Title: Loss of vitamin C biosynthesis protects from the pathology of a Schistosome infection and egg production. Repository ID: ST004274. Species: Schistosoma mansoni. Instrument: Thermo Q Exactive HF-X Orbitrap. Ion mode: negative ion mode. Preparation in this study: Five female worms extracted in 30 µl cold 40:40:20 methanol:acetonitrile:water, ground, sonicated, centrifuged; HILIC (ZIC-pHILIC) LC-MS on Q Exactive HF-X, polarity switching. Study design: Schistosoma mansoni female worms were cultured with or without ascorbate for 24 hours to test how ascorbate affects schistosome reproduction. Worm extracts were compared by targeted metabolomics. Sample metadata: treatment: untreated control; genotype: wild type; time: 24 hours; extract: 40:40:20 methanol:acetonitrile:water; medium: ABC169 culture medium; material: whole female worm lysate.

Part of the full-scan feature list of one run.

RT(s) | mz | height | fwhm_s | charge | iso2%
67 | 255.156 | 3.3e7 | 6 | 1 | -
67 | 511.473 | 1.8e7 | 6 | 1 | -
67 | 239.060 | 1.5e7 | 9 | 1 | 12
67 | 212.137 | 1.4e7 | 6 | - | -
67 | 303.233 | 1.2e7 | 6 | 1 | -
67 | 282.252 | 1.1e7 | 7 | - | -
67 | 539.504 | 1.1e7 | 6 | 1 | -
67 | 165.019 | 1.1e7 | 9 | - | -
67 | 283.174 | 1.0e7 | 5 | - | -
67 | 256.159 | 6.0e6 | 8 | - | -
67 | 240.205 | 5.1e6 | 8 | - | -
67 | 435.958 | 5.1e6 | 5 | - | -
67 | 331.264 | 4.8e6 | 6 | - | -
67 | 473.282 | 4.1e6 | 10 | - | -
67 | 283.276 | 4.0e6 | 11 | - | -
67 | 116.928 | 3.7e6 | 7 | - | -
67 | 353.342 | 3.5e6 | 6 | - | -
67 | 421.155 | 3.5e6 | 10 | - | -
67 | 445.186 | 3.4e6 | 8 | - | -
68 | 239.129 | 1.6e7 | 7 | 1 | -
68 | 223.028 | 1.5e7 | 8 | - | -
68 | 283.255 | 1.2e7 | 5 | - | -
68 | 283.177 | 9.2e6 | 9 | 1 | -
68 | 323.296 | 5.4e6 | 9 | 1 | 32
68 | 277.145 | 4.7e6 | 6 | - | -
69 | 255.233 | 4.1e9 | 6 | 1 | 1
69 | 311.169 | 2.2e8 | 8 | 1 | 4
69 | 325.184 | 2.1e8 | 8 | 1 | 4
69 | 339.200 | 1.4e8 | 8 | 1 | 4
69 | 241.217 | 8.1e7 | 9 | 1 | -
69 | 297.153 | 7.6e7 | 8 | 1 | 5
69 | 265.148 | 4.0e7 | 7 | 1 | 5
69 | 297.244 | 2.6e7 | 7 | 1 | -
69 | 195.139 | 1.4e7 | 9 | 1 | -
69 | 447.134 | 1.1e7 | 7 | 1 | -
69 | 253.218 | 1.1e7 | 8 | 1 | 44
69 | 273.127 | 1.0e7 | 7 | 2 | -
69 | 249.150 | 9.0e6 | 9 | 1 | -
69 | 465.304 | 6.3e6 | 10 | 1 | -
69 | 367.285 | 5.1e6 | 6 | - | -
69 | 351.221 | 5.1e6 | 12 | - | -
69 | 385.179 | 4.9e6 | 8 | - | -
69 | 367.358 | 4.8e6 | 7 | 1 | -
69 | 355.168 | 4.5e6 | 10 | - | -
69 | 295.228 | 4.4e6 | 9 | - | -
69 | 332.174 | 4.3e6 | 12 | - | -
69 | 236.096 | 4.0e6 | 8 | - | -
69 | 183.013 | 3.9e6 | 9 | - | -
69 | 225.388 | 3.4e6 | 6 | - | -
69 | 323.169 | 3.3e6 | 6 | - | -
70 | 227.202 | 1.7e8 | 7 | 1 | 1
70 | 293.176 | 6.2e7 | 7 | 1 | -
70 | 269.212 | 5.1e7 | 8 | 1 | -
70 | 213.186 | 5.0e7 | 7 | 1 | -
70 | 299.259 | 2.1e7 | 8 | 1 | -
70 | 236.105 | 2.1e7 | 6 | 1 | -
70 | 135.945 | 1.9e7 | 12 | - | -
70 | 94.981 | 1.3e7 | 14 | - | -
70 | 221.155 | 1.2e7 | 6 | - | -
70 | 207.139 | 1.1e7 | 7 | - | -
70 | 269.139 | 1.0e7 | 7 | - | -
70 | 233.155 | 1.0e7 | 7 | 1 | -
70 | 225.186 | 9.6e6 | 8 | 1 | -
70 | 283.256 | 8.9e6 | 9 | - | -
70 | 283.355 | 8.7e6 | 12 | 1 | -
70 | 137.940 | 7.7e6 | 9 | - | -
70 | 220.147 | 7.5e6 | 6 | 1 | -
70 | 211.170 | 5.8e6 | 10 | - | -
70 | 257.212 | 5.6e6 | 12 | - | -
70 | 229.181 | 4.7e6 | 7 | - | -
71 | 197.155 | 4.2e7 | 7 | 1 | -
72 | 199.170 | 1.5e8 | 7 | 1 | -
72 | 255.310 | 3.0e7 | 9 | 1 | -
72 | 165.041 | 2.3e7 | 9 | - | -
72 | 885.550 | 1.6e7 | 8 | 1 | 20
72 | 183.139 | 1.4e7 | 8 | - | -
72 | 838.561 | 7.0e6 | 8 | - | -
72 | 313.239 | 5.0e6 | 11 | - | -
72 | 810.529 | 4.9e6 | 8 | 1 | -
72 | 283.192 | 4.7e6 | 14 | - | -
72 | 225.062 | 4.5e6 | 9 | - | -
72 | 286.130 | 4.2e6 | 6 | - | -
73 | 185.155 | 5.0e7 | 7 | 1 | -
73 | 271.228 | 3.4e7 | 9 | 1 | -
73 | 225.150 | 9.5e6 | 9 | 1 | -
73 | 241.181 | 8.5e6 | 9 | - | -
73 | 215.165 | 5.6e6 | 10 | - | -
73 | 225.390 | 3.8e6 | 8 | - | -
73 | 315.254 | 3.7e6 | 14 | - | -
73 | 99.045 | 3.7e6 | 12 | - | -
74 | 227.165 | 5.7e6 | 8 | - | -
76 | 171.139 | 1.1e8 | 6 | 1 | -
76 | 209.155 | 1.0e8 | 6 | 1 | -
76 | 253.145 | 8.9e7 | 7 | 1 | -
76 | 292.083 | 5.2e7 | 7 | 1 | -
76 | 169.123 | 1.3e7 | 7 | 1 | -
76 | 248.093 | 9.0e6 | 5 | - | -
76 | 187.134 | 8.7e6 | 7 | - | -
76 | 285.207 | 6.0e6 | 8 | - | -
76 | 836.545 | 5.3e6 | 9 | 1 | -
76 | 839.563 | 3.6e6 | 10 | - | -
77 | 155.108 | 1.4e8 | 5 | 1 | -
77 | 213.150 | 2.4e7 | 6 | 1 | -
77 | 350.197 | 9.6e6 | 6 | - | -
77 | 255.156 | 8.9e6 | 3 | - | -
77 | 187.007 | 8.2e6 | 5 | - | -
77 | 227.129 | 7.9e6 | 8 | 1 | -
77 | 221.082 | 6.2e6 | 5 | - | -
77 | 135.971 | 5.2e6 | 9 | - | -
77 | 229.145 | 4.4e6 | 9 | - | -
77 | 243.160 | 4.2e6 | 7 | - | -
77 | 243.196 | 3.5e6 | 11 | - | -
77 | 215.129 | 3.3e6 | 8 | - | -
78 | 157.123 | 2.9e8 | 5 | 1 | -
78 | 192.049 | 2.7e8 | 5 | 1 | 4
78 | 333.092 | 1.8e8 | 5 | 1 | -
78 | 248.080 | 1.7e8 | 5 | 2 | -
78 | 289.102 | 5.7e7 | 5 | - | -
78 | 135.045 | 3.7e7 | 3 | - | -
78 | 255.088 | 2.3e7 | 3 | 2 | -
78 | 241.072 | 1.5e7 | 5 | - | -
78 | 173.118 | 1.5e7 | 6 | 1 | -
78 | 249.078 | 1.2e7 | 5 | - | -
78 | 199.134 | 1.1e7 | 6 | 1 | -
78 | 262.096 | 8.9e6 | 3 | - | -
78 | 169.087 | 7.3e6 | 7 | - | -
78 | 241.145 | 6.7e6 | 6 | - | -
78 | 117.034 | 5.1e6 | 3 | - | -
78 | 201.113 | 3.7e6 | 7 | - | -
79 | 599.320 | 9.2e7 | 5 | 1 | 6
79 | 129.092 | 7.3e7 | 5 | - | -
79 | 143.108 | 3.7e7 | 5 | - | -
79 | 101.061 | 2.4e7 | 6 | 1 | -
79 | 480.309 | 1.3e7 | 7 | 1 | -
79 | 582.378 | 1.1e7 | 6 | 1 | -
79 | 185.082 | 1.1e7 | 6 | - | -
79 | 554.346 | 1.0e7 | 6 | - | -
79 | 436.283 | 9.1e6 | 5 | 1 | -
79 | 187.098 | 7.9e6 | 6 | - | -
79 | 185.118 | 7.4e6 | 5 | - | -
79 | 242.176 | 6.4e6 | 6 | - | -
79 | 141.092 | 6.3e6 | 5 | - | -
79 | 127.076 | 5.6e6 | 7 | - | -
79 | 571.289 | 5.4e6 | 3 | - | -
79 | 199.098 | 5.0e6 | 7 | - | -
79 | 508.340 | 4.5e6 | 9 | - | -
79 | 464.314 | 3.9e6 | 5 | - | -
80 | 115.076 | 6.5e7 | 5 | - | -
80 | 101.061 | 2.6e7 | 5 | 1 | -
80 | 171.103 | 2.4e7 | 6 | 1 | -
80 | 136.048 | 1.6e7 | 6 | 1 | -
80 | 241.119 | 1.3e7 | 5 | 1 | 27
80 | 145.087 | 6.4e6 | 5 | - | -
80 | 143.071 | 6.4e6 | 5 | - | -
80 | 227.104 | 6.1e6 | 5 | - | -
80 | 151.076 | 3.9e6 | 7 | - | -
80 | 215.093 | 3.6e6 | 6 | - | -
80 | 384.971 | 3.6e6 | 16 | - | -
81 | 99.009 | 5.0e6 | 6 | - | -
86 | 129.056 | 1.2e7 | 6 | 1 | -
86 | 218.103 | 9.1e6 | 7 | 1 | -
86 | 165.019 | 5.7e6 | 5 | - | -
86 | 131.035 | 4.5e6 | 6 | - | -
86 | 155.108 | 4.3e6 | 6 | - | -
87 | 119.035 | 9.2e6 | 5 | - | -
87 | 89.024 | 3.7e6 | 5 | - | -
87 | 124.040 | 3.3e6 | 10 | 1 | -
95 | 119.035 | 1.1e7 | 22 | 1 | -
97 | 99.009 | 4.3e6 | 61 | - | -
98 | 135.045 | 9.9e7 | 8 | 1 | -
98 | 141.017 | 7.0e6 | 10 | - | -
100 | 283.264 | 6.0e7 | 36 | 1 | -
100 | 256.236 | 2.2e7 | 15 | 1 | -
100 | 205.160 | 1.7e7 | 9 | - | -
100 | 211.134 | 5.0e6 | 7 | - | -
102 | 87.045 | 5.3e6 | 6 | - | -
103 | 141.017 | 6.7e6 | 7 | - | -
105 | 384.972 | 4.4e6 | 39 | - | -
105 | 168.989 | 3.5e6 | 36 | - | -
108 | 205.160 | 1.0e7 | 19 | - | -
110 | 114.936 | 1.1e7 | 8 | - | -
110 | 94.981 | 6.6e6 | 5 | - | -
111 | 135.945 | 3.8e6 | 3 | - | -
112 | 128.035 | 1.2e7 | 20 | 1 | -
114 | 108.996 | 6.8e6 | 15 | - | -
114 | 166.054 | 4.8e6 | 20 | - | -
118 | 255.233 | 1.6e8 | 34 | 1 | -
118 | 114.936 | 3.6e7 | 8 | - | -
118 | 353.049 | 9.8e6 | 22 | 1 | 5
118 | 101.061 | 7.8e6 | 8 | - | -
118 | 244.029 | 6.3e6 | 20 | 1 | 4
118 | 227.202 | 4.3e6 | 34 | - | -
118 | 137.940 | 3.6e6 | 50 | - | -
121 | 114.936 | 4.4e7 | 8 | - | -
121 | 155.002 | 1.3e7 | 49 | - | -
121 | 141.017 | 8.6e6 | 6 | 1 | -
122 | 135.045 | 7.2e7 | 25 | 1 | -
122 | 94.981 | 2.3e7 | 16 | - | -
122 | 135.945 | 8.9e6 | 16 | - | -
122 | 117.056 | 5.3e6 | 70 | 1 | -
